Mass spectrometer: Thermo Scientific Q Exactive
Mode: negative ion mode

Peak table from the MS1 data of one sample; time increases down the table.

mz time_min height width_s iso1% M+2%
134.865 8.78 3.1e5 23 - -
141.070 8.78 1.7e5 33 - -
341.037 8.78 1.3e5 15 - -
391.125 8.78 1.1e5 13 - -
328.078 8.78 9.7e4 23 - -
147.102 8.78 9.5e4 14 - -
147.946 8.78 7.0e4 23 - -
427.118 8.78 5.5e4 8 - -
136.862 8.78 4.9e4 18 - -
378.215 8.78 4.3e4 13 - -
84.009 8.78 4.2e4 39 - -
165.056 8.78 4.1e4 20 - -
138.860 8.78 4.0e4 8 - -
125.900 8.80 3.1e5 21 - -
101.024 8.80 3.0e5 37 - -
134.866 8.80 1.7e5 39 - -
102.020 8.80 9.7e4 24 - -
127.040 8.80 8.7e4 148 - -
196.073 8.80 8.1e4 117 - -
114.936 8.80 6.9e4 8 - -
278.000 8.80 5.4e4 23 - -
116.043 8.80 5.4e4 21 - -
449.084 8.80 4.4e4 15 - -
115.076 8.83 4.4e5 49 - -
322.061 8.83 3.2e5 18 - -
286.067 8.83 1.8e5 21 - -
306.083 8.83 1.2e5 21 - -
169.087 8.83 1.1e5 252 - -
95.025 8.83 1.0e5 121 - -
189.070 8.83 8.5e4 10 - -
457.097 8.83 7.3e4 18 - -
125.036 8.83 5.1e4 118 - -
262.023 8.83 4.8e4 18 - -
105.979 8.83 4.3e4 27 - -
238.040 8.85 8.8e4 24 - -
327.995 8.85 4.9e4 25 - -
116.035 8.87 3.6e5 10 - -
130.060 8.87 1.4e5 115 - -
183.102 8.87 8.5e4 125 - -
233.057 8.87 7.4e4 16 - -
93.046 8.87 4.9e4 16 - -
165.041 8.87 4.7e4 28 - -
216.901 8.87 4.0e4 17 - -
143.071 8.90 2.0e5 506 - -
137.036 8.90 1.4e5 18 - -
310.029 8.90 1.1e5 25 - -
299.006 8.90 6.1e4 24 - -
376.001 8.90 4.7e4 16 - -
158.989 8.90 4.4e4 66 - -
362.054 8.90 4.4e4 16 - -
98.949 8.90 4.2e4 115 - -
233.064 8.90 3.9e4 17 - -
112.986 8.92 2.7e5 125 - -
114.020 8.92 8.8e4 152 - -
220.996 8.92 8.4e4 48 - -
260.083 8.92 7.2e4 21 - -
352.039 8.92 6.5e4 23 - -
197.020 8.92 5.0e4 120 - -
172.142 8.92 4.6e4 126 - -
222.937 8.92 4.0e4 16 - -
235.974 8.94 7.2e4 48 - -
140.964 8.97 1.7e5 7 - -
270.942 8.97 8.1e4 14 - -
180.926 8.97 7.3e4 13 - -
219.007 8.97 5.4e4 21 - -
228.932 8.99 1.0e5 11 - -
204.913 8.99 4.3e4 10 - -
164.138 9.02 4.1e5 10 - -
141.070 9.02 1.5e5 13 - -
123.989 9.02 7.1e4 13 - -
126.020 9.02 5.3e4 16 - -
302.100 9.02 4.3e4 10 - -
242.078 9.04 2.3e5 13 18 -
117.075 9.04 9.0e4 122 - -
145.050 9.04 7.7e4 21 - -
190.051 9.04 5.4e4 14 - -
317.148 9.06 1.8e5 10 - -
122.022 9.06 8.7e4 28 - -
186.104 9.06 7.1e4 119 - -
168.030 9.06 5.8e4 14 - -
207.077 9.06 5.0e4 16 - -
95.976 9.06 4.6e4 27 - -
246.028 9.09 1.7e5 15 - -
185.155 9.09 1.1e5 148 - -
185.118 9.09 6.6e4 55 - -
97.029 9.09 4.8e4 24 - -
228.205 9.09 4.8e4 24 - -
125.061 9.09 4.0e4 13 - -
211.992 9.09 3.9e4 14 - -
246.066 9.11 2.8e5 17 - -
357.109 9.11 2.6e5 15 22 -
272.099 9.11 2.1e5 18 - -
228.064 9.11 1.9e5 15 - -
85.029 9.11 1.4e5 72 - -
359.150 9.11 1.4e5 13 - -
268.122 9.11 1.2e5 17 - -
190.043 9.11 1.2e5 15 - -
317.140 9.11 1.1e5 13 - -
411.107 9.11 9.4e4 10 - -
389.128 9.11 8.6e4 17 - -
343.173 9.11 8.5e4 7 - -
307.047 9.11 7.0e4 8 - -
295.166 9.11 6.4e4 8 - -
248.023 9.11 6.0e4 7 - -
252.083 9.13 2.8e5 13 - -
317.102 9.13 2.5e5 10 - -
448.196 9.13 1.7e5 10 - -
199.055 9.13 1.2e5 32 - -
319.097 9.13 1.1e5 11 - -
150.002 9.13 1.0e5 275 - -
299.138 9.13 1.0e5 10 - -
265.148 9.13 9.6e4 20 - -
126.020 9.13 8.6e4 10 - -
381.116 9.13 7.8e4 7 - -
297.243 9.13 7.4e4 22 - -
120.020 9.13 7.3e4 11 - -
421.226 9.13 6.7e4 13 - -
227.075 9.13 5.7e4 8 - -
114.936 9.13 5.1e4 13 - -
214.070 9.16 2.9e5 17 - -
204.055 9.16 2.4e5 15 - -
253.217 9.16 1.9e5 20 - -
417.322 9.16 1.3e5 136 - -
294.094 9.16 1.3e5 18 - -
241.217 9.16 1.2e5 174 - -
365.167 9.16 9.0e4 11 - -
339.200 9.16 7.3e4 11 - -
436.240 9.16 6.7e4 8 - -
282.252 9.16 6.5e4 143 - -
304.052 9.16 6.0e4 7 - -
188.046 9.18 2.8e5 17 - -
113.061 9.18 1.9e5 15 - -
323.157 9.18 1.5e5 11 - -
262.185 9.18 1.2e5 11 - -
138.987 9.18 9.9e4 17 - -
253.033 9.18 7.1e4 8 - -
310.042 9.18 7.1e4 14 - -
450.192 9.18 6.5e4 8 - -
459.126 9.18 6.1e4 7 - -
126.056 9.18 5.4e4 14 - -
215.010 9.18 5.4e4 97 - -
130.067 9.20 2.1e5 6 - -
215.065 9.20 1.8e5 21 - -
293.176 9.20 1.4e5 22 16 -
276.044 9.20 1.3e5 18 - -
130.056 9.20 9.2e4 10 - -
243.062 9.20 8.9e4 10 - -
89.926 9.20 8.3e4 7 - -
130.182 9.20 7.9e4 14 - -
130.053 9.20 7.9e4 14 - -
130.055 9.20 6.6e4 14 - -
129.993 9.20 6.6e4 8 - -
130.114 9.20 6.5e4 15 - -
297.153 9.20 6.3e4 25 - -
117.929 9.20 6.2e4 15 - -
91.030 9.20 5.5e4 10 - -
130.022 9.20 5.2e4 8 - -
130.151 9.20 5.1e4 13 - -
228.038 9.20 4.9e4 14 - -
130.127 9.20 4.7e4 14 - -
250.112 9.20 4.5e4 11 - -
248.057 9.20 4.4e4 15 - -
111.009 9.20 4.3e4 24 - -
131.042 9.23 4.2e5 7 - -
131.138 9.23 2.7e5 15 - -
227.202 9.23 2.3e5 174 - -
318.055 9.23 1.1e5 18 - -
130.119 9.23 9.2e4 13 - -
130.067 9.23 8.4e4 6 - -
80.917 9.23 5.2e4 11 - -
181.054 9.23 4.5e4 31 - -
98.949 9.23 4.4e4 31 - -
213.150 9.23 4.2e4 44 - -
125.036 9.23 4.0e4 20 - -
214.095 9.23 3.9e4 17 - -
221.093 9.25 6.9e4 10 - -
358.047 9.25 4.9e4 10 - -
309.048 9.25 4.8e4 15 - -
172.098 9.25 4.7e4 49 - -
136.991 9.25 4.6e4 21 - -
165.041 9.25 3.9e4 10 - -
332.145 9.27 3.3e5 32 13 -
131.043 9.27 1.4e5 7 - -
109.041 9.27 1.4e5 44 - -
131.071 9.27 8.4e4 25 - -
92.975 9.27 7.5e4 132 - -
122.025 9.27 6.7e4 32 - -
288.155 9.27 5.7e4 14 - -
215.129 9.27 4.7e4 20 - -
130.061 9.30 9.4e4 18 - -
312.038 9.30 4.0e4 14 - -
126.905 9.32 3.6e5 20 - -
135.971 9.32 1.2e5 142 - -
158.939 9.32 6.2e4 21 - -
136.863 9.32 6.1e4 6 - -
222.937 9.32 4.5e4 27 - -
165.019 9.34 6.4e4 17 - -
114.936 9.34 4.4e4 20 - -
207.945 9.37 4.2e4 17 - -
163.040 9.37 3.9e4 24 - -
181.009 9.41 3.4e5 75 - -
157.098 9.41 1.7e5 14 - -
228.932 9.41 1.7e5 20 - -
223.020 9.41 1.6e5 25 - -
246.898 9.41 5.0e4 11 - -
134.895 9.44 2.8e5 17 - -
162.960 9.44 2.4e5 70 - -
270.942 9.44 1.1e5 18 - -
180.926 9.44 8.7e4 21 - -
286.974 9.44 7.5e4 20 - -
268.924 9.44 4.1e4 9 - -
126.905 9.46 3.6e5 9 - -
204.971 9.46 2.4e5 24 - -
188.939 9.46 1.3e5 23 - -
246.981 9.46 1.3e5 71 - -
136.892 9.46 8.8e4 20 - -
294.904 9.46 6.0e4 16 - -
204.913 9.46 5.0e4 20 - -
240.964 9.46 4.9e4 11 - -
310.935 9.46 4.3e4 17 - -
280.957 9.46 4.1e4 11 - -
328.984 9.46 4.0e4 14 - -
150.017 9.46 4.0e4 20 - -
105.979 9.53 4.7e4 23 - -
117.056 9.56 9.8e4 61 - -
176.984 9.56 7.6e4 37 - -
174.056 9.56 5.9e4 27 - -
127.989 9.56 4.9e4 15 - -
190.051 9.56 4.0e4 21 - -
89.043 9.56 3.8e4 28 - -
131.138 9.58 3.4e5 6 - -
235.072 9.58 8.3e4 14 - -
219.077 9.58 8.2e4 21 - -
294.011 9.58 4.6e4 6 - -
267.233 9.58 4.2e4 24 - -
214.070 9.60 2.6e5 14 - -
252.083 9.60 2.1e5 14 - -
269.249 9.60 1.0e5 8 - -
155.071 9.60 5.9e4 28 - -
250.112 9.60 5.1e4 13 - -
190.043 9.63 8.8e4 15 - -
147.946 9.63 5.8e4 25 - -
115.921 9.63 5.6e4 11 - -
114.935 9.63 4.8e4 8 - -
246.028 9.65 1.7e5 14 - -
268.122 9.65 1.7e5 13 - -
317.102 9.65 1.5e5 11 13 37
323.157 9.65 1.2e5 11 - -
136.863 9.65 1.1e5 14 - -
317.140 9.65 1.1e5 13 - -
121.014 9.65 8.0e4 14 - -
299.138 9.65 7.8e4 13 - -
365.167 9.65 7.3e4 13 - -
343.173 9.65 7.0e4 13 - -
459.126 9.65 6.0e4 6 - -
336.149 9.65 5.5e4 10 - -
136.016 9.65 4.8e4 11 - -
281.249 9.67 2.8e5 29 19 -
188.046 9.67 2.3e5 14 - -
276.044 9.67 1.6e5 14 - -
228.064 9.67 1.3e5 17 - -
120.016 9.67 1.3e5 15 - -
359.150 9.67 1.3e5 13 - -
448.196 9.67 1.0e5 10 - -
318.055 9.67 8.3e4 14 - -
279.233 9.67 7.8e4 27 - -
265.148 9.67 7.7e4 18 - -
389.128 9.67 7.6e4 8 - -
342.016 9.67 7.0e4 15 - -
370.079 9.67 6.0e4 10 - -
307.047 9.67 4.9e4 17 - -
227.075 9.67 4.7e4 11 - -
74.962 9.67 4.6e4 17 - -
270.027 9.67 4.0e4 10 - -
246.066 9.70 2.3e5 18 - -
204.055 9.70 1.5e5 18 - -
128.072 9.70 1.4e5 52 - -
294.094 9.70 1.2e5 13 - -
138.988 9.70 9.5e4 20 - -
92.928 9.70 8.1e4 42 - -
328.069 9.70 7.3e4 14 - -
89.926 9.70 6.2e4 10 - -
129.894 9.70 5.6e4 18 - -
171.083 9.70 4.7e4 10 - -
145.098 9.70 4.4e4 17 - -
254.221 9.70 4.4e4 8 - -
272.099 9.72 1.9e5 18 - -
131.044 9.72 9.9e4 11 - -
131.071 9.72 9.3e4 14 - -
297.243 9.72 7.1e4 21 - -
248.024 9.72 6.9e4 13 - -
98.967 9.72 6.5e4 31 - -
271.228 9.72 4.9e4 6 - -
212.189 9.72 3.9e4 15 - -
198.075 9.72 3.8e4 15 - -
141.071 9.74 1.2e5 11 - -
310.042 9.74 6.5e4 11 - -
200.174 9.74 4.8e4 20 - -
421.227 9.74 4.2e4 15 - -
105.979 9.74 4.1e4 23 - -
168.030 9.74 4.0e4 67 - -
130.136 9.76 4.5e5 7 - -
105.038 9.76 4.4e5 74 - -
130.072 9.76 1.5e5 8 - -
130.042 9.76 1.3e5 13 - -
145.051 9.76 8.2e4 80 - -
158.939 9.79 6.7e4 17 - -
76.031 9.79 5.1e4 33 - -
175.984 9.81 8.7e4 18 - -
146.046 9.81 5.0e4 11 - -
122.033 9.84 2.1e5 607 - -
133.050 9.84 1.4e5 31 - -
103.004 9.84 4.0e4 51 - -
140.963 9.86 1.6e5 41 - -
137.024 9.86 7.5e4 115 - -
213.015 9.86 4.2e4 27 - -
202.026 9.88 1.7e5 34 - -
131.071 9.88 8.7e4 94 - -
301.121 9.88 7.2e4 13 - -
128.045 9.88 6.5e4 64 - -
197.020 9.88 4.2e4 135 - -
359.973 9.91 4.0e4 21 - -
234.976 9.93 4.3e5 52 - -
112.052 9.93 3.9e5 49 - -
148.101 9.93 2.2e5 16 - -
100.040 9.93 1.2e5 34 - -
306.033 9.93 8.5e4 19 - -
222.012 9.93 6.8e4 23 - -
207.999 9.93 4.0e4 17 - -
233.021 9.95 2.5e5 20 - -
324.006 9.95 1.5e5 21 - -
188.036 9.95 1.4e5 21 - -
206.002 9.95 1.1e5 20 - -
270.040 9.95 6.6e4 19 - -
149.041 9.95 5.9e4 34 - -
219.007 9.95 5.2e4 31 - -
126.020 9.98 9.5e4 30 - -
131.043 9.98 4.9e4 36 - -
175.996 9.98 4.3e4 36 - -
140.964 10.00 1.4e5 17 - -
101.981 10.00 5.7e4 48 - -
144.030 10.02 2.4e5 33 - -
141.070 10.02 1.6e5 47 - -
319.077 10.02 1.5e5 17 - -
149.043 10.02 1.4e5 20 - -
232.026 10.02 7.4e4 34 - -
326.001 10.02 6.5e4 20 - -
294.001 10.02 6.1e4 17 - -
346.026 10.02 4.9e4 17 - -
244.032 10.02 4.1e4 20 - -
115.004 10.05 1.2e5 11 - -
143.021 10.05 1.2e5 64 - -
220.996 10.05 8.4e4 31 - -
299.006 10.05 8.3e4 34 - -
290.056 10.05 6.1e4 20 - -
217.105 10.05 4.5e4 26 - -
312.050 10.05 3.8e4 16 - -
105.989 10.07 3.6e5 135 - -
236.971 10.07 1.6e5 35 - -
123.989 10.07 1.0e5 43 - -
256.996 10.07 8.4e4 31 - -
264.022 10.07 6.9e4 19 - -
235.974 10.07 6.6e4 33 - -
283.029 10.07 4.6e4 30 - -
179.035 10.07 4.4e4 11 - -
147.986 10.10 1.7e5 11 - -
280.957 10.10 4.3e4 33 - -
141.071 10.12 1.2e5 20 - -
143.991 10.12 1.2e5 58 - -
94.005 10.12 8.8e4 110 - -
222.915 10.12 5.9e4 21 - -
130.135 10.14 3.6e5 10 6 -
240.964 10.14 5.2e4 36 - -
216.902 10.14 3.9e4 17 - -
159.015 10.17 5.9e4 34 - -
130.034 10.17 5.7e4 51 - -
156.943 10.17 4.4e4 31 - -
132.982 10.19 3.7e5 29 - -
199.098 10.19 2.2e5 7 - -
132.030 10.19 1.1e5 12 - -
129.019 10.19 9.3e4 10 - -
380.164 10.19 9.0e4 9 - -
156.121 10.19 6.3e4 9 - -
153.092 10.19 5.3e4 9 - -
197.082 10.19 4.8e4 12 - -
223.025 10.19 4.3e4 6 - -
112.104 10.19 4.1e4 6 - -
90.971 10.22 3.8e5 14 - -
254.171 10.22 2.5e5 9 - -
297.157 10.22 2.1e5 9 - -
201.113 10.22 1.3e5 7 - -
361.156 10.22 8.7e4 9 - -
320.142 10.22 4.4e4 6 - -
221.951 10.24 3.3e5 10 - -
237.092 10.24 2.6e5 7 - -
116.035 10.24 1.6e5 10 - -
105.019 10.24 1.4e5 10 - -
134.061 10.24 1.4e5 9 - -
94.030 10.24 1.0e5 10 - -
108.029 10.24 9.2e4 12 - -
